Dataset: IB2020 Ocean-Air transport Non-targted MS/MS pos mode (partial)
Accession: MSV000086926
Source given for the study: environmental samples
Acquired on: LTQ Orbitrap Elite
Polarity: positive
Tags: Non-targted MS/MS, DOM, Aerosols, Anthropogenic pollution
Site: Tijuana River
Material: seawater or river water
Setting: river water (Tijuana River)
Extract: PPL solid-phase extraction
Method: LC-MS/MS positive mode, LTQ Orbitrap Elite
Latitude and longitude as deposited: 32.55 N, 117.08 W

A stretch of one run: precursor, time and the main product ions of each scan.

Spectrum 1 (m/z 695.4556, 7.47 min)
695.452 100

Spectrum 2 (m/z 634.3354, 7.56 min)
386.206 100 / 387.214 46 / 509.279 11 / 510.281 11 / 180.102 8 / 328.201 3 / 385.197 3 / 542.267 2

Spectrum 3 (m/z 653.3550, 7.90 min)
372.203 100 / 371.194 78 / 528.267 67 / 427.220 27 / 510.255 27 / 496.280 24 / 441.238 12 / 317.148 11 / 359.193 7 / 92.988 5 / 446.699 5 / 141.097 5 / 414.651 5 / 307.203 5

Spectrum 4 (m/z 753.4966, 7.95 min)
753.494 100

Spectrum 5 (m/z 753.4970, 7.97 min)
753.493 100 / 753.662 3

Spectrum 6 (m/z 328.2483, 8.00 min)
99.044 100

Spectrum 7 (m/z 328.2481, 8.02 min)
328.252 100 / 99.044 8

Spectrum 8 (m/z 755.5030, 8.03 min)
755.500 100 / 753.494 39

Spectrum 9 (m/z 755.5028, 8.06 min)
755.499 100 / 753.493 51

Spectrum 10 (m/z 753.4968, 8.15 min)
753.494 100

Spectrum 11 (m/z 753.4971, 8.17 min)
753.494 100 / 753.662 4 / 753.615 3

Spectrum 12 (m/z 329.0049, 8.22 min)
98.984 100 / 310.274 41 / 311.277 33 / 311.201 28 / 99.044 27 / 311.165 22 / 269.152 21 / 297.156 20 / 144.010 20

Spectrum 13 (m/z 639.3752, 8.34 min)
291.169 100 / 639.382 50 / 208.096 30 / 333.179 20 / 166.085 10 / 301.154 7 / 351.192 7 / 305.186 6 / 182.117 4 / 307.198 4 / 319.163 4 / 242.224 2

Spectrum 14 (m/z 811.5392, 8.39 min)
811.536 100 / 811.667 4 / 811.724 3

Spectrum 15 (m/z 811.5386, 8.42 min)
811.536 100 / 811.665 3

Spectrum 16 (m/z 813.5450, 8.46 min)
811.535 100 / 813.541 97

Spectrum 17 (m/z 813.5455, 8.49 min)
813.542 100 / 811.536 94

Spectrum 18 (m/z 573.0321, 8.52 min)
169.026 100 / 124.999 73 / 267.002 28 / 444.272 23 / 245.033 19 / 242.150 17 / 230.242 17 / 214.246 17 / 137.096 15 / 203.762 14 / 149.190 13 / 343.008 10 / 347.396 9 / 559.220 9

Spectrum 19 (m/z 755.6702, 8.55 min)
230.247 100 / 214.246 8 / 197.835 5 / 343.741 4 / 164.999 4 / 269.050 4 / 412.503 4 / 58.930 4 / 83.980 4

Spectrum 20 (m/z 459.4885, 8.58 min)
230.247 100 / 312.253 35 / 280.227 4

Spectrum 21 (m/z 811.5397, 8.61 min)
811.536 100 / 809.511 1

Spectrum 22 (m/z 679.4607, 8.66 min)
679.459 100

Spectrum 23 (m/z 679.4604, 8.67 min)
679.459 100

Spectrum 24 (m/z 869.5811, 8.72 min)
869.577 100 / 869.721 3 / 869.785 3

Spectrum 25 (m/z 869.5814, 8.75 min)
869.578 100 / 869.721 4 / 869.787 4

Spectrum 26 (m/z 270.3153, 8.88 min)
270.315 100 / 270.046 45 / 270.243 9 / 270.095 7 / 270.128 3 / 270.185 2 / 269.039 1

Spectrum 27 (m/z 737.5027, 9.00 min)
737.500 100 / 737.662 3

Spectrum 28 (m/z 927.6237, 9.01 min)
927.618 100 / 927.850 3 / 927.776 3

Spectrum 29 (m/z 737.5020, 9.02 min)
737.499 100 / 737.615 3 / 737.662 3

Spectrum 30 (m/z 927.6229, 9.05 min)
927.618 100 / 927.774 5 / 927.848 4

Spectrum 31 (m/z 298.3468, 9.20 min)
298.346 100 / 298.276 13

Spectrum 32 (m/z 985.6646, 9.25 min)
985.660 100 / 985.832 4 / 985.914 3

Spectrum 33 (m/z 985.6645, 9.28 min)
985.660 100 / 985.830 3 / 985.912 3

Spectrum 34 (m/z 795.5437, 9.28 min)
795.542 100

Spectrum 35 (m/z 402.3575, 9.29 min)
283.262 100 / 402.354 12

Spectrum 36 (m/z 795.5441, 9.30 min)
795.542 100 / 795.724 3

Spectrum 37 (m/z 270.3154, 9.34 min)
270.314 100 / 270.046 36 / 270.243 12 / 270.096 4 / 270.129 2

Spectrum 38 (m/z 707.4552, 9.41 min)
707.453 100

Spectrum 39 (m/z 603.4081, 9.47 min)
603.406 100 / 561.358 1

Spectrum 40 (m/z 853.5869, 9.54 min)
853.583 100

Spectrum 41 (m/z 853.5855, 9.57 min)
853.582 100 / 853.786 3

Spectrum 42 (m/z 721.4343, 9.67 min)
721.431 100

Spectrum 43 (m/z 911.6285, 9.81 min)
911.623 100 / 911.849 3 / 911.778 3

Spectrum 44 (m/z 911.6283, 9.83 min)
911.624 100 / 911.849 3 / 911.777 3

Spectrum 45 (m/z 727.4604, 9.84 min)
727.457 100

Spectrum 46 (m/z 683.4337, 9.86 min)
683.431 100

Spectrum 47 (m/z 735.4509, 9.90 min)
735.448 100

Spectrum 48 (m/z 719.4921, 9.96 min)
719.489 100

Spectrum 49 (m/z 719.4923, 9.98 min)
719.489 100 / 677.439 1

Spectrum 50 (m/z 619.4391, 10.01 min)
619.438 100

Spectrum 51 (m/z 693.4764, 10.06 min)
693.473 100 / 693.623 4 / 693.575 3

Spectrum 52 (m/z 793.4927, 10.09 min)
793.490 100

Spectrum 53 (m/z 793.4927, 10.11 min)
793.489 100

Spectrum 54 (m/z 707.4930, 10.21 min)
707.489 100 / 706.443 4 / 707.643 3

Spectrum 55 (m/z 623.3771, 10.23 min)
623.374 100 / 622.447 3

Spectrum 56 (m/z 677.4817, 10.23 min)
677.478 100 / 677.621 3

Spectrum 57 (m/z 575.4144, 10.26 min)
575.411 100 / 574.367 1

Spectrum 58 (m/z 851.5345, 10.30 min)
851.531 100 / 851.733 4 / 851.671 4

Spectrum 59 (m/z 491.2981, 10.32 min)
491.296 100 / 365.156 1

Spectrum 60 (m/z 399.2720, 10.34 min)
399.268 100 / 399.315 36

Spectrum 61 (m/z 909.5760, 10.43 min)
909.570 100 / 909.723 4 / 909.794 4

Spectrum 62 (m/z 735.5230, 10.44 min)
735.519 100 / 735.681 3 / 735.631 3

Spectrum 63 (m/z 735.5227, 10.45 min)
735.520 100

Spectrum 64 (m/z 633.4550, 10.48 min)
633.452 100 / 632.420 3

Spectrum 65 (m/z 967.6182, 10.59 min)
967.612 100 / 967.858 4 / 967.783 4

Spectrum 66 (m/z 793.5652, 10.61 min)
793.562 100 / 793.686 4 / 793.745 4

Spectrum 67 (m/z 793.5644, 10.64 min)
793.561 100

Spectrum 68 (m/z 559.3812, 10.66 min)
559.378 100

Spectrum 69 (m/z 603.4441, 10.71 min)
603.442 100

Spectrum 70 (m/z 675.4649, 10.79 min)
675.462 100

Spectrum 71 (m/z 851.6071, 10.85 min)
851.602 100 / 851.806 3

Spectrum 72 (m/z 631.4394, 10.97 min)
631.437 100

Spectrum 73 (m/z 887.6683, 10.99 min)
311.294 100 / 172.922 65 / 82.952 65 / 885.471 64 / 124.004 64 / 603.331 62 / 78.935 62 / 289.251 61 / 319.225 60 / 54.034 57 / 72.080 57 / 182.843 57 / 84.956 56 / 76.093 55

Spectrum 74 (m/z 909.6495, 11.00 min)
909.645 100 / 909.870 3 / 909.798 3

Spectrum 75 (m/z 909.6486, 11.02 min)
909.643 100 / 201.898 2 / 148.035 1 / 759.730 1 / 125.118 1 / 481.060 1

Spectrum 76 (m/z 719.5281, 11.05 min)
719.525 100

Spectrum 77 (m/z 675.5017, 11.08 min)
675.499 100

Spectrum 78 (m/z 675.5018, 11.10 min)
675.499 100

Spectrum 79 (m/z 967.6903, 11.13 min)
967.686 100 / 967.932 3

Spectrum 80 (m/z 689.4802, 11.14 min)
689.483 100 / 177.964 1 / 627.695 1 / 415.213 1 / 329.409 1

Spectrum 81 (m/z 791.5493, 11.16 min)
791.546 100

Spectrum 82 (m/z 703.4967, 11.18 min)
703.494 100

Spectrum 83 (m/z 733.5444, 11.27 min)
733.541 100 / 733.703 3 / 733.657 3

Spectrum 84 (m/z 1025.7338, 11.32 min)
1025.728 100 / 1025.996 4 / 1025.914 3

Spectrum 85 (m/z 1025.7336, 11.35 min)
1025.727 100 / 499.590 2 / 815.714 1 / 125.875 1 / 168.071 1 / 959.151 1 / 103.100 1 / 330.863 1 / 293.841 1 / 53.062 1 / 561.253 1 / 327.096 1 / 254.754 1 / 166.809 1

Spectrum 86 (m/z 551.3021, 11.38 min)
551.298 100 / 523.306 4 / 524.310 2 / 522.284 1 / 437.266 1

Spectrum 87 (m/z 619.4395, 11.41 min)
619.437 100

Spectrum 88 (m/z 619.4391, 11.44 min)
619.437 100

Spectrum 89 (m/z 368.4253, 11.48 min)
368.424 100 / 324.325 1

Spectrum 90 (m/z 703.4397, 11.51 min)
603.383 100 / 503.295 97 / 407.188 52 / 483.302 37 / 604.382 31 / 689.431 22 / 190.234 21 / 154.893 20 / 167.925 19 / 69.891 19 / 671.411 19 / 372.317 18 / 589.118 18 / 572.406 18

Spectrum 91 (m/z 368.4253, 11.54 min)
368.424 100 / 324.326 2
